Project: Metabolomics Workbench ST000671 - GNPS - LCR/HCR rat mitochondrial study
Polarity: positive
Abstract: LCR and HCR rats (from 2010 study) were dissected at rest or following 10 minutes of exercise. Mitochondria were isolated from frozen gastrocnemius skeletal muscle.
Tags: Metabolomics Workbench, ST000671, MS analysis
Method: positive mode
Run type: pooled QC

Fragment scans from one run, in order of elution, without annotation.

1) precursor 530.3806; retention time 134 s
      m/z  Relative
   86.100         7
  341.314        14
  347.316        43
  471.275        50
  471.298       100
  471.323        25

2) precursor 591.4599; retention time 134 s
      m/z  Relative
  289.140         4
  339.256        12
  531.324         3
  531.334         8
  591.467       100

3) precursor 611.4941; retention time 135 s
      m/z  Relative
  184.072         7
  279.231         3
  295.198        63
  355.215         3
  524.374        41
  551.441       100
  551.466         8
  558.463        17
  576.484        32
  594.476         7

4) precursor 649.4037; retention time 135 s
      m/z  Relative
  649.398        30
  649.416       100
  649.444         5
  649.474        39

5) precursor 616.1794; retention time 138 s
      m/z  Relative
  337.236        11
  413.258        12
  557.153        30
  616.181       100

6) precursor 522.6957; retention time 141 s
      m/z  Relative
  104.109        33
  184.077       100

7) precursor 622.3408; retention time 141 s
      m/z  Relative
  162.949         1
  162.957         1
  184.070         1
  447.241         1
  459.242         1
  503.235         4
  506.301        11
  562.325        14
  622.345       100

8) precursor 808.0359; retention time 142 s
      m/z  Relative
  487.282        37
  546.355       100
  808.033        61
  808.047         8

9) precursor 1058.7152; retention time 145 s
      m/z  Relative
  104.107         1
  487.278         1
  524.372         2
  538.363         1
  546.355         6
  548.369         1
  562.326         1
  563.335         1
  980.602         1
  980.653         1
  998.659         1
 1047.745         9
 1058.723       100

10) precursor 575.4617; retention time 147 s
      m/z  Relative
  279.228        21
  287.240        11
  434.276        13
  515.232         7
  515.349        51
  546.355        30
  557.458       100

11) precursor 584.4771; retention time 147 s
      m/z  Relative
   89.061         4
  104.107         5
  184.070         7
  480.251        31
  513.440         3
  524.251         9
  525.362         6
  525.381        30
  526.280         9
  526.377       100
  526.396        28
  549.450         9
  554.337        13
  567.465        14
  584.486        56

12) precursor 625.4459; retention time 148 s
      m/z  Relative
  104.108         3
  184.073         2
  524.365        12
  524.394         2
  526.376         2
  563.320         5
  565.185         1
  623.447         2
  625.449       100

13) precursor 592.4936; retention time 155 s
      m/z  Relative
  279.226         2
  279.237        10
  305.248         5
  389.327         3
  403.356        26
  461.391         5
  475.389         6
  532.180         6
  539.435         5
  539.451         3
  557.459       100
  575.449         8
  575.472        75
  592.498        33

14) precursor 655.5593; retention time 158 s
      m/z  Relative
  337.025         3
  393.081         3
  526.185         8
  581.243         7
  582.246        40
  638.308       100
  655.564        27

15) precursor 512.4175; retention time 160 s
      m/z  Relative
   89.058         5
  133.088        20
  327.204        58
  477.405        10
  495.387        10
  512.423       100

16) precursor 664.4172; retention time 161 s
      m/z  Relative
  184.077       100

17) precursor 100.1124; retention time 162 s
      m/z  Relative
   53.047         6
   55.058        92
   83.088        75
  100.114       100

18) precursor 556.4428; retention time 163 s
      m/z  Relative
  133.083         3
  371.229        30
  556.437       100

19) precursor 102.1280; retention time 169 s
      m/z  Relative
   58.070         3
   60.049        28
   60.083        19
   67.991         1
  102.129       100

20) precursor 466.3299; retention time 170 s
      m/z  Relative
  294.312        10
  294.326         2
  312.332        14
  448.322         2
  466.335       100

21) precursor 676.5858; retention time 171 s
      m/z  Relative
  100.112         7
  184.075        18
  557.164         7
  616.181       100
  616.220         7
  676.587        42

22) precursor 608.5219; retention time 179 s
      m/z  Relative
   88.115         4
  184.072        10
  509.163        17
  608.523       100

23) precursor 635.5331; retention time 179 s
      m/z  Relative
   59.064         2
  313.236         7
  355.221        24
  617.456         3
  635.531       100

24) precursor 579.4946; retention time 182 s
      m/z  Relative
   59.061        18
  293.245        59
  561.480       100
  561.508        27

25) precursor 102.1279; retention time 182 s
      m/z  Relative
   60.048        19
   60.083        18
  102.130       100

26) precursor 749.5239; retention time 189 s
      m/z  Relative
  405.231        11
  465.239        14
  465.263         9
  615.469        16
  629.477        32
  689.497        99
  749.521       100

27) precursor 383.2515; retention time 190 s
      m/z  Relative
  323.229       100

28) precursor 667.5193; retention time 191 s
      m/z  Relative
  309.210        22
  323.224        19
  383.248         1
  607.501        26
  667.523       100

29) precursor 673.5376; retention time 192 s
      m/z  Relative
  328.194         2
  329.243        83
  367.284        17
  613.482         8
  673.536       100

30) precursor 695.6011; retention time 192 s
      m/z  Relative
  351.312       100
  580.542        16
  635.440         4
  635.477         6
  695.611        25

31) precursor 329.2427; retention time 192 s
      m/z  Relative
   80.973         4
   98.984       100
  174.983        30
  175.004        13
  176.985        15
  177.000        17
  253.001        44
  329.239        95

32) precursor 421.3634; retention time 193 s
      m/z  Relative
  113.001        15
  169.029       100
  256.992         4
  326.037        33

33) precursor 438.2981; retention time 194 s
      m/z  Relative
  113.002         6
  169.025        40
  421.273       100
  438.297        40

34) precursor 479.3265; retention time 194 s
      m/z  Relative
   59.061        19
   59.065        18
   88.115       100
   89.118        10

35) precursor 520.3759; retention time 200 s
      m/z  Relative
  100.111        28
  520.380       100

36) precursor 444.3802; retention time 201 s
      m/z  Relative
   59.063        37
  102.131        12
  427.385       100

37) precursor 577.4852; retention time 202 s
      m/z  Relative
  135.114         4
  186.994         2
  267.235         4
  293.254         4
  405.377         3
  413.257        17
  457.126         2
  478.223         6
  478.412         4
  517.232         2
  541.461         8
  559.468        88
  560.386         4
  577.481       100

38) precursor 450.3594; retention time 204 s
      m/z  Relative
   59.065        18
   60.082         3
  432.884         7
  450.353       100

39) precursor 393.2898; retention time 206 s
      m/z  Relative
  149.027        52
  150.025       100
  151.022        92
  167.028        10
  280.174        52
  393.287       100

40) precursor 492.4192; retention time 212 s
      m/z  Relative
  100.113        18
  101.116        14
  102.129       100
  251.052         7
  307.118         3
  363.170        23
  419.232        18
  475.282        12
  475.305         4

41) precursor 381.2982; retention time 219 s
      m/z  Relative
  154.935         6
  172.942        13
  172.962         5
  214.968        11
  214.990         8
  215.028         3
  260.956        36
  381.300       100

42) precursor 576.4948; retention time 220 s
      m/z  Relative
  187.148         2
  279.236        60
  489.391         4
  523.445         8
  541.455        16
  559.457        26
  559.480        60
  576.493       100

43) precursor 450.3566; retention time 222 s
      m/z  Relative
   59.063       100
   60.065        34
   88.115        15
  223.946        24
  347.315        30
  391.293        32
  433.405        17

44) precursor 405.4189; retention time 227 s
      m/z  Relative
  237.233         7
  241.022         2
  405.418       100

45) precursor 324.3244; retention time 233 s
      m/z  Relative
   88.114         3
  139.014         2
  181.055         6
  223.101         2
  263.982        15
  280.207         7
  282.181         4
  307.191         2
  324.326       100

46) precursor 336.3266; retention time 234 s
      m/z  Relative
   88.119        16
  100.110         4
  149.020         5
  150.033         5
  235.107        13
  253.198         7
  319.286         8
  319.301         8
  336.327       100

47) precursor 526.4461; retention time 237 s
      m/z  Relative
   88.114        18
  526.446       100

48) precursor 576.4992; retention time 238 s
      m/z  Relative
   81.071         2
   95.087         2
  137.134         2
  161.135         2
  195.140         2
  201.160         2
  261.219         5
  279.233        40
  375.322         2
  411.333         2
  417.363         4
  429.330         2
  433.332         3
  447.342         3
  516.211         5
  523.449         7
  541.440         2
  541.463         6
  559.469        73
  576.499       100

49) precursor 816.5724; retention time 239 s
      m/z  Relative
  184.074        14
  185.076         2
  676.448         4
  716.475         4
  798.555        11
  816.569       100

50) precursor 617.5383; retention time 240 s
      m/z  Relative
   88.112         4
  617.538       100

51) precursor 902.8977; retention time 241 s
      m/z  Relative
  649.211         3
  689.241         4
  767.289         9
  807.320         7
  885.367       100
  886.368        27

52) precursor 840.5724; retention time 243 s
      m/z  Relative
  184.073        27
  822.542         5
  840.568       100

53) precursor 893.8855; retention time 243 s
      m/z  Relative
  503.452        31
  767.292        54
  885.353       100
  885.391        97
  886.339        17
  893.873        54

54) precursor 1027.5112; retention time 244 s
      m/z  Relative
  143.120        14
  143.154        87
  885.354         2
  907.337        10
  907.388         4
  908.358         4
  967.317        15
  967.367        73
  975.309         8
  983.352        14
 1027.504       100

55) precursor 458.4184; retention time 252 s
      m/z  Relative
   88.113        36
  398.302        38
  458.419       100

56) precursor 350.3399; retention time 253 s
      m/z  Relative
   98.980         5
  254.998         9
  332.987        13
  350.342       100

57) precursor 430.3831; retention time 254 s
      m/z  Relative
  102.125         5
  102.133         9
  430.385       100

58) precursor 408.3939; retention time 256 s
      m/z  Relative
   71.088         3
  113.133         4
  149.023        81
  167.034        16
  261.151         8
  279.160        14
  391.285       100

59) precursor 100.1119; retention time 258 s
      m/z  Relative
   55.058       100
   83.088        86
  100.113        62

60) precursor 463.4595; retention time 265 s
      m/z  Relative
  342.017        18
  463.462       100

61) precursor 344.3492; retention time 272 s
      m/z  Relative
   98.986        31
  152.061         5
  153.072         4
  174.992        30
  251.006        11
  327.004        47
  327.023         7
  327.079       100

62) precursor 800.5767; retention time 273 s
      m/z  Relative
  184.073        23
  393.290         5
  781.558         9
  782.564       100
  800.580        95

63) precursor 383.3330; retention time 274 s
      m/z  Relative
  130.938        44
  172.940        17
  174.923        68
  218.944        57
  322.987       100
  357.031        97
